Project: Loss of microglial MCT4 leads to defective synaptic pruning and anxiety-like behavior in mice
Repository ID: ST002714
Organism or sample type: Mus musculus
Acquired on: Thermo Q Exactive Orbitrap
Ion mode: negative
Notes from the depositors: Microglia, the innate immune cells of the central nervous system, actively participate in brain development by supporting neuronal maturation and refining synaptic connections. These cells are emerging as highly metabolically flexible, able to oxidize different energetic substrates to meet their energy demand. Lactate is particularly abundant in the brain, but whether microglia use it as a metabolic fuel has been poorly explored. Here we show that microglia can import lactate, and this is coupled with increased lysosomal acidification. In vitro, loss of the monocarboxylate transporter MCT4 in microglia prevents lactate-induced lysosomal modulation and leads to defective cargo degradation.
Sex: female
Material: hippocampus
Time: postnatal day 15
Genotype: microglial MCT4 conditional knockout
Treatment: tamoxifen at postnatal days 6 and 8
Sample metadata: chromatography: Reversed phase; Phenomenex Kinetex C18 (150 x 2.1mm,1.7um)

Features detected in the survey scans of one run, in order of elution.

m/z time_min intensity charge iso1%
501.005 1.84 1.2e4 - -
499.990 1.84 1.2e4 - -
107.925 1.84 1.1e4 - -
170.027 1.84 1.0e4 - -
326.880 1.84 9.3e3 - -
387.882 1.84 8.3e3 - -
225.061 1.84 8.4e4 - -
309.153 1.84 8.1e4 - -
313.114 1.84 5.4e4 - -
211.046 1.84 2.9e4 - -
436.283 1.84 2.4e4 - -
336.902 1.84 2.3e4 - -
149.008 1.84 2.2e4 - -
224.953 1.84 1.9e4 - -
485.990 1.84 1.4e4 - -
194.923 1.84 1.4e4 - -
366.928 1.84 1.3e4 - -
486.989 1.84 1.2e4 - -
471.975 1.84 1.2e4 - -
241.180 1.84 1.2e4 - -
261.025 1.84 1.2e4 - -
394.960 1.84 1.0e4 - -
119.016 1.84 9.7e3 - -
354.911 1.84 9.2e3 - -
313.862 1.84 8.4e3 - -
514.022 1.84 8.1e3 - -
537.237 1.85 3.3e4 - -
141.091 1.86 1.9e4 - -
544.267 1.86 1.7e4 - -
223.028 1.86 1.5e4 - -
582.377 1.86 1.2e4 - -
361.062 1.86 1.1e4 - -
305.032 1.86 9.2e3 - -
524.278 1.86 8.6e3 - -
233.867 1.86 8.0e3 - -
253.093 1.86 6.4e4 - -
125.899 1.86 5.2e4 - -
208.104 1.86 4.7e4 - -
321.174 1.86 2.8e4 - -
127.896 1.86 2.3e4 - -
275.168 1.86 1.6e4 - -
241.038 1.86 1.4e4 - -
211.127 1.86 1.3e4 - -
219.087 1.86 9.9e3 - -
149.060 1.86 8.4e3 - -
125.059 1.86 6.9e3 - -
99.924 1.86 5.4e3 - -
323.168 1.87 7.8e4 1 19
295.085 1.87 7.5e4 - -
345.049 1.87 6.6e4 1 17
138.018 1.87 6.4e4 - -
283.191 1.87 3.8e4 - -
119.033 1.87 3.8e4 - -
144.922 1.87 2.1e4 - -
257.175 1.87 1.9e4 - -
147.945 1.87 1.9e4 - -
132.866 1.87 1.9e4 - -
455.141 1.87 1.8e4 - -
238.097 1.87 1.8e4 - -
551.253 1.87 1.6e4 - -
371.083 1.87 1.6e4 - -
441.126 1.87 1.3e4 - -
211.929 1.87 1.3e4 - -
134.864 1.87 1.1e4 - -
273.075 1.87 1.0e4 - -
284.103 1.87 1.0e4 - -
329.233 1.87 1.0e4 - -
452.278 1.87 8.3e3 - -
279.163 1.88 7.6e4 - -
555.272 1.88 7.3e4 - -
183.010 1.88 6.9e4 - -
379.156 1.88 3.4e4 - -
215.165 1.88 1.9e4 - -
251.112 1.88 1.3e4 - -
205.106 1.88 1.1e4 - -
163.839 1.88 9.3e3 - -
197.026 1.88 6.8e3 - -
111.007 1.88 6.7e3 - -
151.039 1.88 3.0e4 - -
597.304 1.89 5.2e4 - -
337.184 1.89 3.6e4 - -
709.350 1.89 8.6e3 - -
393.171 1.90 2.2e4 - -
522.283 1.90 1.3e4 - -
572.296 1.90 1.1e4 - -
707.675 1.90 1.0e4 - -
291.160 1.90 9.3e3 - -
332.174 1.90 9.0e3 - -
564.329 1.90 8.1e3 - -
214.832 1.90 5.8e3 - -
135.944 1.91 8.3e4 - -
150.001 1.91 7.6e4 - -
137.939 1.91 3.6e4 - -
221.130 1.91 3.2e4 - -
462.299 1.91 1.5e4 - -
238.102 1.91 1.3e4 - -
268.192 1.91 1.2e4 - -
372.139 1.91 9.4e3 - -
211.133 1.91 8.3e3 - -
341.091 1.91 6.5e3 - -
830.592 1.91 5.9e3 - -
156.065 1.91 5.8e3 - -
125.059 1.91 5.1e3 - -
225.113 1.91 4.7e3 - -
273.134 1.91 4.7e3 - -
708.347 1.91 2.7e4 3 97
213.149 1.91 2.4e4 - -
105.959 1.91 2.1e4 - -
407.187 1.91 1.2e4 - -
298.122 1.91 7.2e3 - -
417.267 1.91 6.2e3 - -
723.516 1.91 5.3e3 - -
500.278 1.91 5.3e3 - -
221.142 1.91 5.1e3 - -
373.186 1.91 4.6e3 - -
307.194 1.92 5.7e4 1 13
375.259 1.92 4.0e3 - -
337.205 1.93 6.2e4 - -
353.216 1.94 2.7e4 1 26
417.211 1.94 2.7e4 - -
152.034 1.94 1.8e4 - -
524.299 1.94 1.7e4 - -
391.288 1.94 1.3e4 - -
455.268 1.94 8.0e3 - -
838.561 1.94 7.2e3 1 69
236.096 1.94 6.8e3 - -
749.531 1.94 6.3e3 - -
786.530 1.94 6.1e3 - -
119.016 1.94 5.6e3 - -
222.102 1.94 5.1e3 - -
269.175 1.94 4.7e3 - -
153.991 1.94 4.7e3 - -
916.470 1.95 8.1e4 2 88
826.560 1.95 7.8e4 1 47
357.122 1.95 6.7e4 1 18
866.590 1.95 5.9e4 1 45
429.180 1.95 5.9e4 1 27
864.576 1.95 5.5e4 1 55
321.210 1.95 5.1e4 - -
446.170 1.95 4.3e4 1 21
834.529 1.95 4.1e4 1 58
411.169 1.95 3.9e4 - -
852.575 1.95 3.6e4 1 58
850.560 1.95 3.3e4 - -
311.117 1.95 3.0e4 - -
255.233 1.95 3.0e4 - -
329.288 1.95 2.7e4 - -
882.529 1.95 2.2e4 1 48
818.592 1.95 1.8e4 1 55
790.534 1.95 1.8e4 1 52
173.045 1.95 1.5e4 - -
281.124 1.95 1.4e4 - -
804.575 1.95 1.3e4 1 53
844.607 1.95 1.1e4 1 40
296.085 1.95 1.0e4 - -
890.591 1.95 9.7e3 1 65
832.513 1.95 9.3e3 1 57
227.165 1.95 8.8e3 - -
149.993 1.95 8.1e3 - -
375.166 1.95 7.5e3 - -
776.580 1.95 6.9e3 - -
489.146 1.95 6.7e3 - -
343.107 1.95 6.3e3 - -
213.014 1.95 6.1e3 - -
146.907 1.95 5.9e3 - -
253.217 1.95 5.5e3 - -
315.145 1.95 5.4e3 - -
824.545 1.95 5.3e3 - -
285.207 1.95 5.3e3 - -
470.286 1.95 5.3e3 - -
183.102 1.95 5.1e3 - -
373.135 1.95 5.1e3 - -
305.178 1.95 4.9e3 - -
259.119 1.95 4.5e3 - -
189.094 1.95 4.5e3 - -
133.990 1.95 4.1e3 - -
389.343 1.95 4.0e3 - -
282.207 1.96 5.8e4 1 20
371.138 1.96 4.3e4 - -
443.195 1.96 4.0e4 1 25
267.109 1.96 1.5e4 - -
608.320 1.96 1.4e4 - -
155.107 1.96 9.3e3 - -
271.191 1.96 8.5e3 - -
355.089 1.96 7.7e3 - -
229.181 1.96 7.5e3 - -
776.546 1.96 7.3e3 1 42
876.575 1.96 7.3e3 1 51
355.107 1.96 4.8e3 - -
437.267 1.97 9.1e3 - -
191.107 1.97 5.4e3 - -
323.223 1.98 8.5e4 1 23
554.346 1.98 7.8e4 1 33
221.103 1.98 4.3e4 - -
383.174 1.98 2.9e4 1 21
851.563 1.98 2.1e4 - -
878.498 1.98 1.4e4 1 59
634.336 1.98 1.0e4 - -
412.171 1.98 9.0e3 - -
810.529 1.98 8.4e3 - -
419.283 1.98 7.9e3 - -
854.497 1.98 7.4e3 - -
435.278 1.98 5.6e3 - -
93.399 1.98 4.3e3 - -
413.166 1.98 4.1e3 - -
521.118 1.98 3.8e3 - -
368.163 1.98 3.4e3 - -
161.912 1.98 3.2e3 - -
540.330 1.98 5.4e4 1 29
299.186 1.98 1.0e4 - -
480.309 1.98 9.5e3 - -
357.246 1.98 9.2e3 - -
279.091 1.98 8.6e3 - -
421.262 1.98 6.0e3 - -
353.208 1.98 4.7e3 - -
762.563 1.98 4.4e3 - -
166.050 1.98 4.3e3 - -
892.604 1.98 4.2e3 - -
552.273 1.98 4.2e3 - -
409.262 1.98 3.3e3 - -
339.235 1.98 2.7e3 - -
405.268 1.99 4.4e4 - -
420.153 1.99 7.3e3 - -
503.162 1.99 7.0e3 1 38
179.070 2.00 1.7e4 - -
465.306 2.00 8.2e3 - -
840.535 2.00 3.3e3 - -
760.514 2.00 3.2e3 - -
91.842 2.00 2.8e3 - -
223.028 2.02 7.4e4 - -
131.035 2.02 1.7e4 - -
120.019 2.02 9.7e3 - -
285.065 2.02 6.9e3 - -
802.559 2.02 2.7e3 - -
578.346 2.02 2.5e3 - -
801.940 2.02 1.9e3 - -
580.361 2.03 7.4e3 - -
243.196 2.03 4.3e3 - -
804.611 2.03 2.1e3 - -
566.346 2.05 5.8e3 - -
311.223 2.05 5.0e3 - -
169.122 2.05 4.9e3 - -
241.180 2.05 4.2e3 - -
867.515 2.06 2.2e4 - -
90.008 2.06 1.1e4 - -
420.153 2.06 7.8e3 - -
191.107 2.06 7.4e3 - -
611.403 2.06 4.4e3 - -
413.166 2.06 2.9e3 - -
227.201 2.06 2.9e3 - -
912.575 2.06 2.8e3 - -
546.266 2.06 2.7e3 - -
490.147 2.06 2.7e3 - -
331.140 2.06 2.1e3 - -
473.218 2.07 5.0e4 - -
459.202 2.07 2.0e4 - -
855.503 2.07 1.0e4 - -
843.515 2.07 9.7e3 - -
898.560 2.07 2.5e3 - -
255.196 2.08 6.6e3 - -
740.517 2.08 3.9e3 - -
211.133 2.09 1.4e4 - -
881.518 2.09 1.4e4 - -
313.238 2.09 5.8e3 - -
330.291 2.09 3.2e3 - -
777.549 2.09 3.4e3 - -
794.571 2.09 3.4e3 - -
819.517 2.10 1.3e4 - -
907.534 2.10 6.5e3 1 63
347.262 2.10 6.2e3 - -
843.549 2.10 4.0e3 - -
375.260 2.10 3.8e3 - -
817.535 2.10 3.2e3 - -
84.949 2.10 3.0e3 - -
764.523 2.11 6.6e4 1 47
377.299 2.11 3.3e4 - -
738.508 2.11 3.1e4 - -
419.151 2.11 2.9e4 - -
788.523 2.11 2.6e4 1 56
421.148 2.11 1.2e4 - -
128.011 2.11 8.4e3 - -
513.237 2.11 2.8e3 - -
93.824 2.11 2.7e3 - -
100.998 2.12 9.2e4 - -
313.078 2.13 5.0e4 - -
763.511 2.13 1.4e4 - -
378.293 2.14 8.8e3 - -
597.368 2.14 4.1e3 - -
176.045 2.14 3.6e3 - -
525.201 2.14 2.7e3 - -
687.578 2.15 1.3e4 - -
174.066 2.15 3.4e3 - -
531.248 2.15 3.2e3 - -
375.273 2.15 6.5e3 - -
509.261 2.15 4.0e3 - -
295.228 2.16 1.2e4 - -
160.070 2.17 3.6e3 - -
151.061 2.17 3.1e3 - -
269.212 2.18 1.1e4 - -
786.508 2.19 1.4e4 - -
375.318 2.19 7.5e3 - -
343.267 2.19 5.4e3 - -
375.313 2.19 4.9e3 - -
539.326 2.19 4.5e3 - -
224.093 2.19 4.4e3 - -
84.019 2.19 4.4e3 - -
215.068 2.19 3.8e3 - -
197.082 2.19 3.7e3 - -
341.174 2.20 4.8e4 1 18
762.507 2.20 2.8e4 - -
467.232 2.20 1.4e4 - -
381.196 2.20 9.2e3 - -
373.277 2.20 8.8e3 - -
421.298 2.20 8.4e3 - -
390.338 2.20 7.6e3 - -
641.569 2.20 7.0e3 - -
101.023 2.20 4.0e3 - -
118.003 2.21 9.1e4 - -
145.014 2.21 6.1e4 - -
143.035 2.21 5.6e4 - -
155.035 2.21 4.9e4 - -
80.000 2.21 4.8e4 - -
144.019 2.21 4.8e4 - -
102.008 2.21 4.4e4 - -
170.046 2.21 4.4e4 - -
103.016 2.21 4.3e4 - -
146.035 2.21 3.7e4 - -
65.997 2.21 3.7e4 - -
136.014 2.21 2.7e4 - -
142.040 2.21 2.6e4 - -
168.030 2.21 2.6e4 - -
128.011 2.21 2.4e4 - -
158.035 2.21 2.3e4 - -
121.003 2.21 2.1e4 - -
144.043 2.21 2.0e4 - -
175.025 2.21 1.9e4 - -
131.011 2.21 1.9e4 - -
198.041 2.21 1.9e4 - -
135.019 2.21 1.8e4 - -
148.014 2.21 1.8e4 - -
144.030 2.21 1.7e4 - -
158.010 2.21 1.7e4 - -
151.025 2.21 1.6e4 - -
93.019 2.21 1.6e4 - -
167.035 2.21 1.4e4 - -
104.011 2.21 1.4e4 - -
133.039 2.21 1.3e4 - -
160.014 2.21 1.3e4 - -
106.016 2.21 1.3e4 - -
161.009 2.21 1.2e4 - -
166.015 2.21 1.2e4 - -
185.046 2.21 1.2e4 - -
162.030 2.21 1.2e4 - -
107.995 2.21 1.2e4 - -
183.030 2.21 1.2e4 - -
132.006 2.21 1.2e4 - -
91.012 2.21 1.1e4 - -
189.041 2.21 1.0e4 - -
96.019 2.21 1.0e4 - -
148.025 2.21 9.8e3 - -
109.998 2.21 9.2e3 - -
123.006 2.21 9.1e3 - -
212.057 2.21 9.1e3 - -
196.025 2.21 9.0e3 - -
72.992 2.21 8.6e3 - -
154.027 2.21 8.6e3 - -
209.057 2.21 8.6e3 - -
155.023 2.21 8.5e3 - -
185.057 2.21 8.4e3 - -
131.043 2.21 8.3e3 - -
121.022 2.21 7.9e3 - -
197.046 2.21 7.5e3 - -
225.052 2.21 7.5e3 - -
77.013 2.21 7.4e3 - -
119.047 2.21 7.4e3 - -
145.998 2.21 7.4e3 - -
158.054 2.21 7.4e3 - -
211.037 2.21 7.3e3 - -
207.042 2.21 7.3e3 - -
210.041 2.21 7.1e3 - -
152.045 2.21 7.0e3 - -
93.044 2.21 6.4e3 - -
221.058 2.21 6.2e3 - -
170.010 2.21 6.2e3 - -
172.051 2.21 6.1e3 - -
158.022 2.21 5.6e3 - -
204.052 2.21 5.4e3 - -
165.020 2.21 5.3e3 - -
115.029 2.21 5.1e3 - -
389.253 2.21 5.0e3 - -
240.100 2.21 4.9e3 - -
92.013 2.21 4.7e3 - -
129.044 2.21 4.6e3 - -
229.084 2.21 4.5e3 - -
175.061 2.21 1.9e4 - -
181.051 2.21 7.3e3 - -
614.358 2.21 5.4e3 - -
185.154 2.22 2.8e4 - -
200.093 2.22 1.2e4 - -
106.043 2.22 7.6e3 - -
